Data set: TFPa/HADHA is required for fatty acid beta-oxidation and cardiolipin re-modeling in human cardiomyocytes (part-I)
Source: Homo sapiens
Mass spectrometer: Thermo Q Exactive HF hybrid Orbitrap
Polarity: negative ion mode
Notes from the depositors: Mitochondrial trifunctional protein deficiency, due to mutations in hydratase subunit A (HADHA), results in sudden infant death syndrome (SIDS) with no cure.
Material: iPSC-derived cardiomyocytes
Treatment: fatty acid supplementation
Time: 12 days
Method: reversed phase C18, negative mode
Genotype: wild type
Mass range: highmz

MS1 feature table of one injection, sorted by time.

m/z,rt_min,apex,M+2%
1586.7196,12.21,5.6e4,-
1602.7420,12.21,4.7e4,-
1379.9981,12.21,4.6e4,-
1503.2150,12.21,4.0e4,-
1321.9683,12.21,3.9e4,-
1309.9673,12.21,3.1e4,-
1466.0557,12.21,2.9e4,-
1214.2064,12.21,2.4e4,-
1418.1494,12.21,2.4e4,-
1727.3554,12.21,2.3e4,-
1599.1584,12.21,2.2e4,-
1279.9243,12.21,2.1e4,-
1310.3330,12.21,2.0e4,-
1505.1963,12.21,1.9e4,-
1352.9938,12.21,1.9e4,-
1579.1326,12.21,1.8e4,-
1357.9632,12.21,1.8e4,-
1757.4451,12.21,1.7e4,-
1258.2422,12.21,1.7e4,-
1402.1329,12.22,8.8e4,-
1388.0476,12.22,8.5e4,-
1316.0131,12.22,8.3e4,-
1283.9057,12.22,6.5e4,-
1391.0607,12.22,5.4e4,-
1320.0510,12.22,5.3e4,-
1222.2779,12.22,5.3e4,-
1588.7271,12.22,4.1e4,-
1480.1434,12.22,4.0e4,-
1343.1085,12.22,3.8e4,-
1546.2447,12.22,3.6e4,-
1215.9656,12.22,3.6e4,-
1307.8990,12.22,3.2e4,-
1287.9127,12.22,3.0e4,-
1304.0595,12.22,2.6e4,-
1299.0999,12.22,2.6e4,-
1294.3363,12.22,2.6e4,73
1382.0025,12.22,2.4e4,-
1439.1234,12.22,2.4e4,-
1211.2834,12.22,2.3e4,-
1338.3711,12.22,2.3e4,-
1469.0756,12.22,2.2e4,-
1404.3570,12.22,2.0e4,-
1540.1947,12.22,2.0e4,-
1293.9417,12.22,1.9e4,-
1266.3074,12.22,1.8e4,-
1497.1485,12.22,1.8e4,-
1228.0206,12.22,1.8e4,-
1224.9489,12.22,6.0e4,-
1226.9494,12.22,4.0e4,-
1277.9908,12.22,2.2e4,-
1463.1579,12.22,2.1e4,-
1719.3466,12.22,2.1e4,-
1424.1183,12.22,1.9e4,-
1449.1221,12.23,2.6e4,-
1310.9434,12.23,2.6e4,-
1598.1567,12.23,1.9e4,-
1547.2343,12.23,2.4e4,-
1414.2360,12.24,2.1e4,-
1354.1341,12.24,1.7e4,-
1438.2764,12.25,7.5e4,-
1392.0838,12.25,3.8e4,-
1424.2595,12.25,3.6e4,-
1415.2380,12.25,3.3e4,-
1487.0912,12.25,1.9e4,-
1530.2286,12.25,1.8e4,-
1405.0788,12.26,9.9e4,-
1519.1671,12.26,8.5e4,-
1317.0159,12.26,7.6e4,-
1238.0369,12.26,7.4e4,-
1316.0770,12.26,5.8e4,-
1600.7355,12.26,5.7e4,-
1224.2950,12.26,4.5e4,-
1318.0806,12.26,3.9e4,-
1319.9730,12.26,3.8e4,-
1544.2434,12.26,3.7e4,-
1452.1448,12.26,3.6e4,-
1302.0586,12.26,3.5e4,-
1362.0140,12.26,3.4e4,-
1357.1235,12.26,3.4e4,-
1564.2031,12.26,2.6e4,-
1666.5516,12.26,2.5e4,-
1589.2823,12.26,2.5e4,-
1615.2773,12.26,2.4e4,-
1636.5123,12.26,2.4e4,-
1502.1383,12.26,2.3e4,-
1505.1560,12.26,2.3e4,-
1236.2942,12.26,2.3e4,-
1548.2188,12.26,2.3e4,-
1301.0642,12.26,2.2e4,-
1746.3724,12.26,1.9e4,-
1339.3691,12.26,1.9e4,-
1938.1129,12.26,1.7e4,-
1966.1440,12.26,1.7e4,-
1422.2596,12.26,2.7e4,-
1430.2878,12.27,1.0e5,-
1400.1295,12.27,8.6e4,-
1264.3238,12.27,6.2e4,-
1317.0804,12.27,5.9e4,-
1238.3133,12.27,5.6e4,33
1545.2472,12.27,5.4e4,-
1403.1365,12.27,4.6e4,-
1502.2125,12.27,4.0e4,-
1362.0187,12.27,4.0e4,-
1702.3354,12.27,3.9e4,-
1303.0596,12.27,3.2e4,-
1210.2776,12.27,3.0e4,-
1393.0904,12.27,2.9e4,-
1467.0651,12.27,2.8e4,-
1322.9716,12.27,2.8e4,-
1237.2972,12.27,2.7e4,-
1506.1760,12.27,2.6e4,-
1637.5106,12.27,2.6e4,-
1495.1235,12.27,2.2e4,-
1565.2092,12.27,2.1e4,-
1758.4436,12.27,1.9e4,-
1278.9247,12.27,1.9e4,-
1792.3874,12.27,1.9e4,-
1413.1917,12.27,1.8e4,-
1364.4122,12.27,1.8e4,89
1364.0731,12.27,1.2e5,97
1520.1705,12.27,1.2e5,55
1229.9803,12.27,8.7e4,71
1666.3913,12.27,8.6e4,-
1390.0494,12.27,7.4e4,-
1601.7395,12.27,7.0e4,-
1642.7837,12.27,6.0e4,71
1479.1309,12.27,5.6e4,-
1477.1188,12.27,5.5e4,-
1628.7673,12.27,5.5e4,96
1624.3440,12.27,5.5e4,104
1398.1664,12.27,5.0e4,-
1435.1348,12.27,4.8e4,-
1321.0549,12.27,4.4e4,-
1684.4083,12.27,4.3e4,83
1280.3594,12.27,4.2e4,-
1319.0317,12.27,4.1e4,-
1216.9678,12.27,3.9e4,40
1453.1470,12.27,3.9e4,-
1849.5589,12.27,3.8e4,59
1612.2711,12.27,3.7e4,94
1252.3302,12.27,3.6e4,-
1381.0039,12.27,3.5e4,-
1356.1206,12.27,3.4e4,-
1298.0057,12.27,3.3e4,-
1342.1068,12.27,3.3e4,-
1615.7537,12.27,3.2e4,-
1412.1006,12.27,3.2e4,-
1225.3002,12.27,3.2e4,-
1280.0000,12.27,3.2e4,-
1344.1139,12.27,3.2e4,-
1358.1300,12.27,3.0e4,-
1504.2143,12.27,3.0e4,-
1537.1811,12.27,3.0e4,-
1570.3161,12.27,2.9e4,103
1352.1260,12.27,2.7e4,59
1479.9893,12.27,2.7e4,-
1460.1578,12.27,2.7e4,84
1241.0420,12.27,2.6e4,-
1572.7032,12.27,2.5e4,-
1664.5420,12.27,2.4e4,-
1437.1225,12.27,2.3e4,-
1642.3564,12.27,2.3e4,-
1866.5683,12.27,2.3e4,-
1531.2317,12.27,2.3e4,-
1562.2031,12.27,2.2e4,-
1271.2634,12.27,2.2e4,-
1588.2780,12.27,2.2e4,-
1337.3908,12.27,2.2e4,-
1228.2175,12.27,2.2e4,91
1580.1320,12.27,2.1e4,75
1728.3565,12.27,2.1e4,-
1279.3435,12.27,2.1e4,-
1982.6609,12.27,2.1e4,-
1243.2347,12.27,2.1e4,-
1310.0811,12.27,2.0e4,-
1229.0223,12.27,2.0e4,-
1726.3558,12.27,2.0e4,-
1556.1250,12.27,2.0e4,-
1352.3803,12.27,2.0e4,-
1422.0467,12.27,1.9e4,101
1701.3337,12.27,1.9e4,-
1351.9928,12.27,1.9e4,-
1212.2182,12.27,1.9e4,-
1600.1721,12.27,1.7e4,-
1286.2747,12.27,1.7e4,-
1744.3672,12.27,1.7e4,-
1284.0811,12.27,4.1e4,61
1380.4215,12.27,2.7e4,-
1300.3043,12.27,2.4e4,-
1298.0969,12.27,2.4e4,-
1448.1211,12.27,2.2e4,-
1546.1977,12.27,2.1e4,-
1278.9916,12.27,2.1e4,-
1339.0587,12.27,2.0e4,-
1482.1484,12.27,1.9e4,-
1723.3742,12.27,1.9e4,-
1302.3010,12.27,1.8e4,-
1470.0769,12.28,1.8e4,-
1462.3131,12.28,4.3e4,76
1524.1859,12.28,2.2e4,-
1278.3423,12.28,2.2e4,-
1631.7761,12.28,2.1e4,-
1504.1420,12.28,2.0e4,-
1242.2338,12.28,2.0e4,-
1411.1106,12.28,4.4e4,-
1454.1457,12.28,2.6e4,-
1250.3073,12.28,2.0e4,-
1261.0604,12.28,2.0e4,-
1434.1247,12.28,8.0e4,-
1614.7515,12.28,3.2e4,-
1436.1316,12.28,3.1e4,-
1703.3352,12.28,3.0e4,-
1438.1203,12.28,2.8e4,-
1336.3858,12.28,2.5e4,-
1404.1372,12.28,2.4e4,-
1644.3586,12.28,2.3e4,-
1722.3735,12.28,2.2e4,-
1535.2979,12.28,1.9e4,-
1835.4400,12.28,1.9e4,-
1381.4156,12.28,1.9e4,-
1306.3722,12.29,3.8e4,-
1240.2462,12.29,1.9e4,-
1512.3504,12.31,1.0e5,16
1281.3637,12.31,3.7e4,-
1209.2643,12.31,2.4e4,-
1338.0501,12.31,2.1e4,-
1423.4665,12.31,1.8e4,-
1307.3757,12.32,3.9e4,-
1481.1496,12.32,2.6e4,-
1547.2352,12.32,2.1e4,-
1284.2792,12.32,2.1e4,98
1298.2964,12.32,2.0e4,-
1255.2695,12.32,1.9e4,-
1313.3150,12.32,1.7e4,-
1544.2432,12.32,3.1e4,-
1294.3719,12.32,3.0e4,-
1208.2620,12.32,2.6e4,-
1321.3921,12.32,2.1e4,-
1378.4330,12.32,2.1e4,-
1272.2733,12.32,1.9e4,-
1270.2670,12.32,1.9e4,-
1241.2530,12.32,1.8e4,-
1308.3890,12.32,3.8e4,30
1320.3891,12.33,2.2e4,-
1351.4248,12.33,1.8e4,-
1322.4059,12.34,3.9e4,-
1348.4200,12.34,3.4e4,-
1656.8006,12.34,2.5e4,-
1295.3808,12.34,2.0e4,-
1562.4019,12.35,5.7e4,68
1576.4184,12.35,1.2e5,76
1350.4355,12.35,3.8e4,-
1323.4122,12.35,3.3e4,-
1251.3083,12.35,2.3e4,-
1658.8085,12.35,2.1e4,-
1282.2925,12.35,1.9e4,-
1362.4372,12.35,1.8e4,-
1297.3165,12.35,1.8e4,-
1384.3920,12.35,1.8e4,-
1299.2988,12.35,1.7e4,-
1670.8153,12.35,4.7e4,-
1672.8233,12.35,3.8e4,-
1547.2361,12.35,2.2e4,-
1337.4250,12.35,2.2e4,-
1342.3528,12.35,2.0e4,-
1326.3245,12.35,1.9e4,-
1420.4774,12.35,1.9e4,-
1228.2505,12.36,5.4e4,-
1214.2364,12.36,2.5e4,-
1506.1784,12.36,1.9e4,-
1296.3094,12.36,1.8e4,-
1671.8189,12.37,6.8e4,-
1684.8312,12.37,4.7e4,87
1364.4532,12.37,3.5e4,47
1657.8041,12.37,3.3e4,-
1215.2385,12.37,3.2e4,-
1390.4673,12.37,3.0e4,-
1336.4228,12.37,2.9e4,-
1547.2126,12.37,2.3e4,-
1312.3147,12.37,2.0e4,-
1341.3461,12.37,2.0e4,-
1355.3636,12.37,1.8e4,-
1673.8274,12.37,1.7e4,-
1220.2244,12.38,3.3e4,-
1644.4826,12.38,2.8e4,76
1240.3011,12.38,1.7e4,-
1206.2088,12.38,3.3e4,41
1254.3106,12.38,2.6e4,-
1382.3924,12.38,1.8e4,-
1687.8433,12.38,1.8e4,-
1324.3381,12.38,1.7e4,-
1242.2666,12.38,4.9e4,-
1328.3330,12.38,2.2e4,-
1378.4662,12.39,2.3e4,48
1270.2972,12.39,6.3e4,-
1392.4819,12.39,3.6e4,-
1433.5176,12.39,3.1e4,-
1407.5051,12.39,3.1e4,-
1292.3557,12.39,2.4e4,-
1590.2851,12.39,2.2e4,-
1369.3807,12.39,1.9e4,-
1405.4893,12.39,1.8e4,-
1268.3279,12.39,1.7e4,-
1255.3052,12.39,1.7e4,-
1356.3724,12.39,1.7e4,-
1243.2686,12.40,5.0e4,-
1256.2820,12.40,4.6e4,-
1230.2571,12.40,3.6e4,-
1217.2489,12.40,3.5e4,-
1406.5007,12.40,3.2e4,-
1202.2284,12.40,2.4e4,76
1271.2994,12.40,6.3e4,-
1284.3128,12.40,5.6e4,-
1248.2550,12.40,3.3e4,35
1432.5148,12.40,2.8e4,-
1434.5282,12.40,2.5e4,-
1234.2399,12.40,2.5e4,-
1246.2583,12.40,2.3e4,-
1505.1930,12.40,2.1e4,-
1260.2696,12.40,2.0e4,-
1420.5156,12.40,2.0e4,-
1255.3152,12.40,1.9e4,-
1315.3273,12.40,1.7e4,-
1216.2440,12.41,4.3e4,-
1218.2449,12.41,2.7e4,-
1263.2736,12.41,2.2e4,-
1296.3563,12.41,2.2e4,-
1334.4031,12.41,1.8e4,-
1231.2621,12.42,2.2e4,-
1262.2709,12.42,2.8e4,-
1244.2730,12.44,5.8e4,54
1298.3279,12.44,4.4e4,-
1712.8631,12.44,3.6e4,91
1448.5482,12.44,2.6e4,-
1474.5643,12.44,2.3e4,94
1310.3740,12.44,2.2e4,-
1232.2619,12.44,1.9e4,-
1225.3255,12.44,6.5e4,-
1312.3440,12.44,6.0e4,69
1285.3152,12.44,5.2e4,-
1258.2893,12.44,5.0e4,63
1326.3583,12.44,4.7e4,-
1726.8782,12.44,4.3e4,85
1272.3031,12.44,3.9e4,45
1290.3017,12.44,3.2e4,30
1304.3176,12.44,2.9e4,-
1848.5563,12.44,2.4e4,-
1698.8471,12.44,2.1e4,85
1435.5333,12.44,2.0e4,-
1276.2858,12.44,1.9e4,-
1436.1182,12.44,1.8e4,-
1412.4317,12.44,1.8e4,-
1366.3871,12.44,1.9e4,-
1261.2925,12.46,1.8e4,-
1516.6108,12.46,1.8e4,-
1253.3567,12.46,5.8e4,-
1354.3900,12.46,5.8e4,-
1286.3195,12.46,5.4e4,-
1327.3607,12.46,4.9e4,-
1368.4029,12.46,4.1e4,-
1340.3734,12.46,3.9e4,-
1332.3483,12.46,2.9e4,-
1289.3183,12.46,2.2e4,-
1338.4006,12.46,2.1e4,-
1318.3311,12.46,2.1e4,-
1490.5938,12.46,2.1e4,-
1362.2688,12.46,2.0e4,-
1352.4209,12.46,1.8e4,-
1502.1985,12.47,1.7e4,-
1300.3357,12.47,5.3e4,-
1302.3370,12.47,3.3e4,-
1754.9097,12.47,3.2e4,-
1288.3202,12.47,3.2e4,-
1454.4835,12.47,1.7e4,-
1742.9044,12.47,1.7e4,-
1301.3409,12.48,4.0e4,-
1333.3506,12.48,2.8e4,-
1491.5992,12.48,2.3e4,-
1346.3651,12.48,2.7e4,-
1303.3334,12.48,2.1e4,-
1254.3542,12.48,2.0e4,-
1396.4382,12.49,5.6e4,-
1369.4066,12.49,4.9e4,-
1741.8973,12.49,2.4e4,-
1559.6609,12.49,1.8e4,-
1769.9278,12.50,4.6e4,-
1546.2487,12.50,2.6e4,-
1347.3665,12.50,2.3e4,-
1345.3817,12.50,2.1e4,-
1328.3656,12.50,5.0e4,59
1755.9132,12.50,4.4e4,30
1382.4191,12.50,3.9e4,-
1315.3542,12.50,2.4e4,-
1532.6410,12.50,2.0e4,-
1380.4468,12.50,1.9e4,-
1295.4037,12.50,6.2e4,-
1356.3956,12.51,4.1e4,-
1281.3888,12.51,3.0e4,-
1380.2807,12.51,2.0e4,56
1519.6296,12.51,1.9e4,-
